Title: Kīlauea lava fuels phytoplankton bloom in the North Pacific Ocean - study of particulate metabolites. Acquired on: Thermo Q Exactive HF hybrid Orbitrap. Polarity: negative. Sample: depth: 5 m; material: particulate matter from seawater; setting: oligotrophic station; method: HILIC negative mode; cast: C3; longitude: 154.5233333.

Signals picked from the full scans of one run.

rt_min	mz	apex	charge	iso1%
0.09	116.927	5.9e7	-	-
0.09	61.987	1.8e7	-	-
0.09	80.964	8.3e6	-	-
0.09	99.925	2.8e6	-	-
0.09	96.959	2.3e6	-	-
0.09	83.024	1.1e6	-	-
0.09	86.024	9.5e5	-	-
0.09	115.920	7.6e5	-	-
0.09	68.013	4.5e5	-	-
0.09	72.992	4.3e5	-	-
0.09	82.029	4.2e5	-	-
0.09	100.039	3.7e5	-	-
0.09	87.008	3.6e5	-	-
0.09	98.024	3.6e5	-	-
0.09	82.960	3.5e5	-	-
0.09	72.008	3.5e5	-	-
0.13	178.844	6.2e5	-	-
0.13	180.842	6.2e5	-	-
0.14	399.702	4.0e5	-	-
0.14	416.705	3.8e5	-	-
0.14	75.008	3.8e5	-	-
0.16	294.831	2.6e6	1	30
0.16	184.007	8.7e5	-	-
0.18	112.998	4.1e5	-	-
0.18	228.070	3.2e5	-	-
0.19	61.001	4.8e5	-	-
0.21	194.905	4.1e6	-	-
0.21	61.987	3.3e6	-	-
0.21	195.905	7.0e5	-	-
0.23	272.884	5.9e5	-	-
0.24	106.040	1.6e6	-	-
0.28	60.008	1.5e6	1	6
0.34	76.969	1.4e6	-	-
0.34	157.015	4.8e5	-	-
0.36	212.075	1.2e8	1	11
0.36	158.007	3.6e5	-	-
0.38	61.115	4.1e5	-	-
0.43	61.001	5.9e5	-	-
0.46	61.987	3.7e6	-	-
0.48	106.040	3.8e5	-	-
0.63	106.040	4.1e5	-	-
0.87	61.987	3.5e6	-	-
0.87	60.983	5.8e5	-	-
0.97	60.983	5.7e5	-	-
0.97	60.869	3.2e5	-	-
1.05	61.001	6.2e5	-	-
1.08	106.040	3.2e5	-	-
1.09	61.987	4.0e6	-	-
1.13	76.969	1.8e6	-	-
1.17	214.081	4.5e5	-	-
1.27	106.040	9.3e5	-	-
1.35	255.233	1.4e6	-	-
1.37	61.987	3.7e6	-	-
1.37	96.976	3.8e5	-	-
1.37	60.869	3.5e5	-	-
1.37	61.115	3.5e5	-	-
1.38	76.969	1.8e6	-	-
1.38	61.001	6.4e5	-	-
1.40	106.040	8.0e5	-	-
1.43	60.983	5.6e5	-	-
1.56	144.964	1.4e6	-	-
1.58	60.983	5.6e5	-	-
1.59	278.143	4.9e5	-	-
1.61	293.176	8.5e5	1	23
1.63	199.170	4.2e5	-	-
1.66	401.088	3.3e5	-	-
1.69	171.138	6.9e5	-	-
1.71	186.154	4.2e5	-	-
1.71	253.145	3.2e5	-	-
1.72	214.080	3.9e5	-	-
1.75	157.123	1.3e6	1	9
1.75	172.138	1.1e6	-	-
1.75	173.118	4.4e5	-	-
1.80	61.115	4.3e5	-	-
1.80	89.042	3.2e5	-	-
1.82	61.987	3.6e6	-	-
1.85	143.107	8.4e5	-	-
1.85	61.001	5.7e5	-	-
1.92	106.040	7.9e5	-	-
2.00	129.091	4.1e5	-	-
2.00	214.080	3.3e5	-	-
2.01	185.027	5.5e5	-	-
2.03	61.987	3.9e6	-	-
2.03	207.012	9.0e5	-	-
2.03	242.176	5.3e5	-	-
2.11	60.983	5.7e5	-	-
2.13	383.096	7.4e5	1	18
2.14	60.869	3.6e5	-	-
2.17	199.007	5.9e5	-	-
2.20	106.040	8.1e5	-	-
2.20	180.033	3.8e5	-	-
2.20	93.033	3.6e5	-	-
2.23	115.075	1.2e6	1	9
2.25	92.020	6.1e5	-	-
2.27	91.021	1.4e7	1	3
2.27	74.990	1.9e6	-	-
2.27	93.000	5.1e5	-	-
2.30	131.070	6.8e5	-	-
2.30	61.001	6.2e5	-	-
2.30	135.044	3.6e5	-	-
2.31	237.124	2.3e6	1	12
2.31	173.118	4.1e5	-	-
2.33	101.060	7.9e5	-	-
2.33	60.983	5.9e5	-	-
2.33	170.996	5.6e5	-	-
2.33	169.008	3.4e5	-	-
2.38	61.987	3.6e6	-	-
2.39	209.045	5.2e5	-	-
2.39	74.993	3.9e5	-	-
2.45	214.080	3.5e5	-	-
2.50	61.987	3.5e6	-	-
2.59	74.993	3.6e5	-	-
2.61	76.969	1.9e6	-	-
2.70	106.040	7.1e5	-	-
2.78	76.969	1.7e6	-	-
2.84	106.040	1.4e6	-	-
2.84	60.983	5.6e5	-	-
2.86	83.024	3.8e5	-	-
2.89	60.869	3.4e5	-	-
2.98	124.990	3.0e6	-	-
2.98	96.959	2.1e6	-	-
3.05	61.987	3.1e6	-	-
3.09	61.001	5.9e5	-	-
3.11	61.987	2.9e6	-	-
3.11	123.901	3.2e5	-	-
3.12	114.935	1.6e6	-	-
3.14	337.906	3.2e6	1	4
3.14	116.933	8.1e5	-	-
3.14	560.876	3.5e5	-	-
3.19	121.028	3.6e5	-	-
3.30	116.927	2.0e6	-	-
3.31	61.115	4.2e5	-	-
3.33	106.040	6.4e5	-	-
3.36	61.987	3.0e6	-	-
3.44	60.983	5.6e5	-	-
3.44	196.910	4.9e5	-	-
3.52	60.983	4.5e5	-	-
3.55	106.040	3.1e5	-	-
3.70	169.069	5.2e5	-	-
3.72	60.983	5.6e5	-	-
3.77	60.869	4.0e5	-	-
3.80	96.976	3.6e5	-	-
3.81	106.040	9.8e5	-	-
3.81	60.983	5.7e5	-	-
3.86	61.987	3.6e6	-	-
3.91	61.987	3.0e6	-	-
4.00	60.983	5.9e5	-	-
4.14	110.975	1.0e6	-	-
4.16	186.006	5.9e5	-	-
4.17	61.987	3.3e6	-	-
4.19	106.040	1.3e6	-	-
4.19	83.024	4.5e5	-	-
4.19	107.035	3.9e5	-	-
4.25	82.953	9.3e5	-	-
4.27	106.040	3.9e5	-	-
4.27	60.869	3.9e5	-	-
4.27	84.950	3.4e5	-	-
4.35	116.927	1.7e6	-	-
4.38	60.869	3.7e5	-	-
4.39	261.096	5.0e5	-	-
4.46	60.983	6.3e5	-	-
4.50	106.040	1.3e6	-	-
4.50	107.035	3.2e5	-	-
4.53	61.987	3.1e6	-	-
4.58	426.839	3.1e5	-	-
4.60	60.982	4.7e5	-	-
4.61	337.906	3.8e6	-	-
4.61	123.901	4.1e5	-	-
4.63	116.933	9.2e5	-	-
4.63	560.876	3.6e5	-	-
4.64	114.935	1.8e6	-	-
4.64	339.904	1.6e6	-	-
4.66	60.983	6.2e5	-	-
4.69	60.869	3.3e5	-	-
4.70	214.080	3.5e5	-	-
4.72	283.265	1.3e6	-	-
4.73	61.987	3.2e6	-	-
4.77	93.000	7.9e5	-	-
4.78	116.927	1.9e6	-	-
4.78	134.046	9.8e5	1	8
4.83	61.987	3.1e6	-	-
4.83	60.983	5.9e5	-	-
4.86	239.140	3.5e5	-	-
4.87	106.040	7.3e5	-	-
4.89	172.957	1.9e6	-	-
4.92	60.983	5.5e5	-	-
4.92	60.869	3.9e5	-	-
4.95	154.947	1.2e6	-	-
5.03	61.001	6.2e5	-	-
5.06	61.001	5.7e5	-	-
5.08	60.983	5.7e5	-	-
5.11	126.904	1.9e7	-	-
5.11	316.739	1.1e6	-	-
5.11	318.738	5.4e5	-	-
5.11	215.837	5.0e5	-	-
5.19	61.001	4.8e5	-	-
5.23	235.954	3.6e5	-	-
5.25	146.965	5.6e5	-	-
5.28	61.987	1.9e7	-	-
5.28	71.013	7.3e5	-	-
